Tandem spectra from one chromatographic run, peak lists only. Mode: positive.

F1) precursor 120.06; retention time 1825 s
Strong (above 25% of base peak) | 120.0562
Weak (below 5%) | 60.0452 / 65.0396 / 87.0644 / 91.0548 / 97.9856 / 116.8428

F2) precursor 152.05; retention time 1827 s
Strong (above 25% of base peak) | 152.0478
Medium (5-25%) | 58.0662 / 59.0740
Weak (below 5%) | 80.9765

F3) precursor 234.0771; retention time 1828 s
Strong (above 25% of base peak) | 128.9540 / 144.9935 / 234.0770
Medium (5-25%) | 70.0735 / 88.0225 / 112.0741 / 149.0604 / 179.1059 / 196.9005 / 204.1251

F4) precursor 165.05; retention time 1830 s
Strong (above 25% of base peak) | 119.0194 / 142.0354
Medium (5-25%) | 62.9828 / 101.0095 / 137.0293 / 143.0367
Weak (below 5%) | 57.9231 / 62.9043 / 95.8904 / 143.1569 / 160.0452

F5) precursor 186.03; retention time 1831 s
Strong (above 25% of base peak) | 88.0224 / 163.0187 / 181.0293
Weak (below 5%) | 83.0864 / 121.0078 / 128.9536 / 139.0191 / 142.0696 / 145.0077 / 164.0219 / 182.0333

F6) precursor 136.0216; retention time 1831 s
Strong (above 25% of base peak) | 136.0221
Weak (below 5%) | 54.4651 / 54.7832 / 56.7646 / 86.7789 / 92.4254 / 118.7473

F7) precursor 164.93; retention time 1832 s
Strong (above 25% of base peak) | 119.0198 / 142.0356 / 164.9309
Medium (5-25%) | 62.9828 / 160.0467

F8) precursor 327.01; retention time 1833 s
Strong (above 25% of base peak) | 98.9850 / 174.9928
Medium (5-25%) | 251.0016
Weak (below 5%) | 56.9850 / 146.8679 / 168.9383 / 324.1042

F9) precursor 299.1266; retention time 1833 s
Strong (above 25% of base peak) | 130.9391 / 187.0016
Medium (5-25%) | 243.0646
Weak (below 5%) | 59.9519 / 67.9999 / 94.0255 / 153.0143 / 264.7369 / 274.9002 / 277.1488 / 285.1829

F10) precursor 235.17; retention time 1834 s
Strong (above 25% of base peak) | 128.9539 / 235.1699
Medium (5-25%) | 144.9932
Weak (below 5%) | 50.9282 / 52.9564 / 53.0084 / 60.0466 / 108.8642 / 172.1611 / 179.1071

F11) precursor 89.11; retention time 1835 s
Strong (above 25% of base peak) | 70.0662 / 72.0455 / 72.0818
Medium (5-25%) | 71.0695
Weak (below 5%) | 73.0487

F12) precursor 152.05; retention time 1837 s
Strong (above 25% of base peak) | 152.0477
Medium (5-25%) | 58.0662 / 59.0740
Weak (below 5%) | 123.9418 / 136.8735

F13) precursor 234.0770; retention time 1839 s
Strong (above 25% of base peak) | 128.9541 / 144.9936 / 234.0772
Medium (5-25%) | 67.8960 / 77.0490 / 80.0373 / 84.0665 / 85.9366 / 112.0741 / 149.0600 / 179.1070 / 190.9112

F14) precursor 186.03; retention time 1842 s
Strong (above 25% of base peak) | 88.0224 / 163.0186 / 181.0292
Medium (5-25%) | 83.0863 / 130.9389
Weak (below 5%) | 56.0410 / 104.8587 / 120.1321 / 121.0081 / 128.9541 / 139.0187 / 142.0693 / 144.0664 / 177.0957 / 182.0330

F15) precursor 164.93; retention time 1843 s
Strong (above 25% of base peak) | 142.0355 / 164.9306
Medium (5-25%) | 62.9828 / 119.0192 / 160.0458
Weak (below 5%) | 52.0761 / 60.9193 / 72.0453

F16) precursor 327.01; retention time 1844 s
Strong (above 25% of base peak) | 98.9849 / 174.9928
Medium (5-25%) | 251.0014
Weak (below 5%) | 80.0939 / 116.0083 / 143.9559 / 173.8418 / 218.1455

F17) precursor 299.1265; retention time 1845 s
Strong (above 25% of base peak) | 130.9391 / 187.0017
Medium (5-25%) | 243.0644
Weak (below 5%) | 57.0709 / 67.0470 / 69.9511 / 70.0727 / 162.8386

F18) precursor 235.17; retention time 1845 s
Strong (above 25% of base peak) | 128.9540 / 235.1698
Medium (5-25%) | 144.9939 / 179.1068
Weak (below 5%) | 56.8920 / 69.9183 / 71.0919 / 105.0954

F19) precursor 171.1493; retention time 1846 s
Strong (above 25% of base peak) | 72.0454 / 89.0718 / 171.1497
Medium (5-25%) | 83.0866
Weak (below 5%) | 55.0554 / 69.8950 / 85.0364 / 90.0751 / 114.9621 / 168.0981

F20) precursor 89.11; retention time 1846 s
Strong (above 25% of base peak) | 70.0662 / 72.0454 / 72.0818
Medium (5-25%) | 71.0694

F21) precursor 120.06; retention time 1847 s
Strong (above 25% of base peak) | 120.0563
Weak (below 5%) | 65.0394 / 93.0704

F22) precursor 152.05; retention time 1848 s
Strong (above 25% of base peak) | 152.0478
Medium (5-25%) | 58.0663 / 59.0740
Weak (below 5%) | 63.9058 / 66.9692

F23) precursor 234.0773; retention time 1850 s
Strong (above 25% of base peak) | 112.0741 / 128.9543 / 144.9936 / 234.0781
Medium (5-25%) | 67.0622 / 88.0225 / 109.9726 / 205.1230 / 206.1246

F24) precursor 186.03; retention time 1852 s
Strong (above 25% of base peak) | 88.0224 / 163.0187 / 181.0293
Weak (below 5%) | 83.0865 / 105.0414 / 105.0484 / 121.0086 / 128.9542 / 130.9394 / 142.0692 / 178.1039

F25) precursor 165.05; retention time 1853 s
Strong (above 25% of base peak) | 62.9828 / 119.0195 / 142.0356
Medium (5-25%) | 124.0249 / 137.0300 / 143.0371 / 160.0458

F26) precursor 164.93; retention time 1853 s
Strong (above 25% of base peak) | 119.0194 / 142.0356 / 164.9306
Medium (5-25%) | 62.9827 / 160.0459
Weak (below 5%) | 71.0884 / 137.0299

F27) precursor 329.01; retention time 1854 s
Strong (above 25% of base peak) | 98.9850 / 174.9930
Medium (5-25%) | 176.9895 / 252.9975
Weak (below 5%) | 83.0612 / 129.1388 / 131.0409 / 133.0087 / 154.0237 / 251.0027 / 313.9658

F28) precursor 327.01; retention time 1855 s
Strong (above 25% of base peak) | 98.9850 / 174.9926
Medium (5-25%) | 251.0000
Weak (below 5%) | 61.0329 / 72.9748 / 135.9821 / 150.9665 / 248.0284

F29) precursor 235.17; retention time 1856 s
Strong (above 25% of base peak) | 128.9541 / 235.1700
Medium (5-25%) | 144.9935
Weak (below 5%) | 57.0711 / 63.9040 / 88.0224 / 112.0738 / 166.9181 / 179.1075

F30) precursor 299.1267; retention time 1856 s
Strong (above 25% of base peak) | 130.9388 / 187.0013
Medium (5-25%) | 57.0709 / 153.0141 / 243.0636
Weak (below 5%) | 101.9409 / 173.8794

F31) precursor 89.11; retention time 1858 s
Strong (above 25% of base peak) | 70.0662 / 72.0454 / 72.0818
Medium (5-25%) | 71.0695

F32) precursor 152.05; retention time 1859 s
Strong (above 25% of base peak) | 152.0477
Medium (5-25%) | 58.0662 / 59.0740
Weak (below 5%) | 56.0020 / 56.9325 / 65.9913 / 89.0603 / 95.0868

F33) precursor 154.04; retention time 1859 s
Strong (above 25% of base peak) | 58.0662 / 59.0742
Medium (5-25%) | 76.0028 / 95.0613 / 152.0181

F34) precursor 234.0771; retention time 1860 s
Strong (above 25% of base peak) | 112.0743 / 128.9538 / 144.9936 / 234.0772
Medium (5-25%) | 57.0709 / 113.0782 / 149.0601 / 173.8572 / 179.1078 / 193.1313 / 205.1226

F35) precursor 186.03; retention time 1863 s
Strong (above 25% of base peak) | 88.0223 / 163.0185 / 181.0292
Medium (5-25%) | 83.0864
Weak (below 5%) | 55.0159 / 121.0082 / 128.9537 / 130.9391 / 137.1160 / 145.0080 / 149.9025

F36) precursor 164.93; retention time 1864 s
Strong (above 25% of base peak) | 142.0353 / 164.9306
Medium (5-25%) | 62.9828 / 119.0193 / 137.0301 / 160.0459

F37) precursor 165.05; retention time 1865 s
Strong (above 25% of base peak) | 142.0353
Medium (5-25%) | 62.9827 / 119.0194 / 143.0369 / 160.0462
Weak (below 5%) | 106.0007

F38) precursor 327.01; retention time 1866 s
Strong (above 25% of base peak) | 98.9850 / 174.9928
Medium (5-25%) | 251.0011
Weak (below 5%) | 94.0918 / 158.8687 / 287.8966 / 296.2788

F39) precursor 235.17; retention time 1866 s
Strong (above 25% of base peak) | 128.9541 / 235.1698
Medium (5-25%) | 144.9934
Weak (below 5%) | 57.0709 / 79.1036 / 112.0741 / 179.1072

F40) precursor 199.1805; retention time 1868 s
Strong (above 25% of base peak) | 74.0974 / 100.0764 / 199.1815
Medium (5-25%) | 69.0708 / 111.1175 / 154.1346 / 175.9854
Weak (below 5%) | 83.0866 / 95.0611 / 99.9824 / 113.9864 / 117.1033 / 157.9749

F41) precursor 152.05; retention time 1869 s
Strong (above 25% of base peak) | 152.0477
Medium (5-25%) | 58.0663 / 59.0740

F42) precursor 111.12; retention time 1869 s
Strong (above 25% of base peak) | 69.0709
Medium (5-25%) | 55.0553 / 83.0863

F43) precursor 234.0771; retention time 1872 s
Strong (above 25% of base peak) | 112.0740 / 128.9539 / 144.9933 / 234.0774
Medium (5-25%) | 57.0708 / 149.0600 / 157.1355 / 166.1390
Weak (below 5%) | 53.9124 / 85.9139

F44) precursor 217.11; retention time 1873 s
Strong (above 25% of base peak) | 111.0446 / 155.0705 / 173.0811 / 217.1071
Medium (5-25%) | 83.0214 / 89.0608 / 96.0633 / 130.0329 / 144.9932 / 158.0811 / 175.1189 / 199.0970

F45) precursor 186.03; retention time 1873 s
Strong (above 25% of base peak) | 88.0224 / 163.0187 / 181.0294
Weak (below 5%) | 83.0865 / 128.9538 / 139.0185 / 186.0338

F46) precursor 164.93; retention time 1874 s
Strong (above 25% of base peak) | 142.0354 / 164.9307
Medium (5-25%) | 62.9828 / 119.0197 / 137.0299 / 160.0458
Weak (below 5%) | 63.9936 / 87.0428

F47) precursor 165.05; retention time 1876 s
Strong (above 25% of base peak) | 119.0194 / 142.0353
Medium (5-25%) | 62.9828 / 137.0298 / 143.0376 / 160.0456

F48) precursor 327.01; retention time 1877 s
Strong (above 25% of base peak) | 98.9849 / 174.9927
Medium (5-25%) | 251.0006
Weak (below 5%) | 58.0095 / 75.9170 / 133.0863 / 149.8418 / 243.8883

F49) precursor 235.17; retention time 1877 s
Strong (above 25% of base peak) | 128.9541 / 235.1699
Medium (5-25%) | 144.9933
Weak (below 5%) | 89.9570 / 107.9634 / 112.0737 / 145.9969 / 179.1077

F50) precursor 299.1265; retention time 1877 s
Strong (above 25% of base peak) | 130.9394 / 187.0017
Medium (5-25%) | 153.0141 / 243.0641
Weak (below 5%) | 75.8834 / 85.9614 / 97.0941 / 212.8477

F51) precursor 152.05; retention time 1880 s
Strong (above 25% of base peak) | 152.0477
Medium (5-25%) | 58.0662 / 59.0740
Weak (below 5%) | 87.9406 / 109.0657 / 125.9225

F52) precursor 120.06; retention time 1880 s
Strong (above 25% of base peak) | 120.0562
Weak (below 5%) | 65.0396 / 69.0002 / 92.0501

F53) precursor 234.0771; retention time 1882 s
Strong (above 25% of base peak) | 128.9541 / 144.9935 / 234.0772
Medium (5-25%) | 112.0739 / 149.0604
Weak (below 5%) | 62.8908

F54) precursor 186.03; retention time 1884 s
Strong (above 25% of base peak) | 88.0224 / 163.0186 / 181.0292
Medium (5-25%) | 130.9391
Weak (below 5%) | 63.0389 / 83.0864 / 84.9695 / 139.0189 / 164.0218 / 182.0319

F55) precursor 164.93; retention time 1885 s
Strong (above 25% of base peak) | 142.0353 / 164.9307
Medium (5-25%) | 62.9827 / 119.0194 / 160.0461
Weak (below 5%) | 85.0754 / 96.9472 / 101.0092 / 124.0251 / 153.0586

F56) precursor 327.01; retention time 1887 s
Strong (above 25% of base peak) | 98.9850 / 174.9927
Medium (5-25%) | 251.0007
Weak (below 5%) | 68.0064 / 188.1703 / 289.8511

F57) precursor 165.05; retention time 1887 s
Strong (above 25% of base peak) | 119.0194 / 142.0354
Medium (5-25%) | 62.9827 / 72.0453 / 160.0462
Weak (below 5%) | 61.8970

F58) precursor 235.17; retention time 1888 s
Strong (above 25% of base peak) | 128.9541 / 235.1700
Medium (5-25%) | 144.9939
Weak (below 5%) | 57.0710 / 85.0604 / 112.0743 / 140.9613 / 175.0312 / 179.1071

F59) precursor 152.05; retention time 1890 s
Strong (above 25% of base peak) | 152.0477
Medium (5-25%) | 58.0662 / 59.0740
Weak (below 5%) | 52.0100 / 81.0706

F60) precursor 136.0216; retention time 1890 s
Strong (above 25% of base peak) | 136.0221
Weak (below 5%) | 56.0662 / 93.0702

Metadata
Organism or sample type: Rhodospirillales_bacterium
Mass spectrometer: Q Exactive
Preparation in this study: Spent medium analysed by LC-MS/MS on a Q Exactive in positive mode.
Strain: URHD0017
Material: spent medium
Method: Q Exactive, positive mode, LC-MS/MS
Treatment: bacterial isolate incubation in plant exudates
Data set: Avena isolates exudates uptake
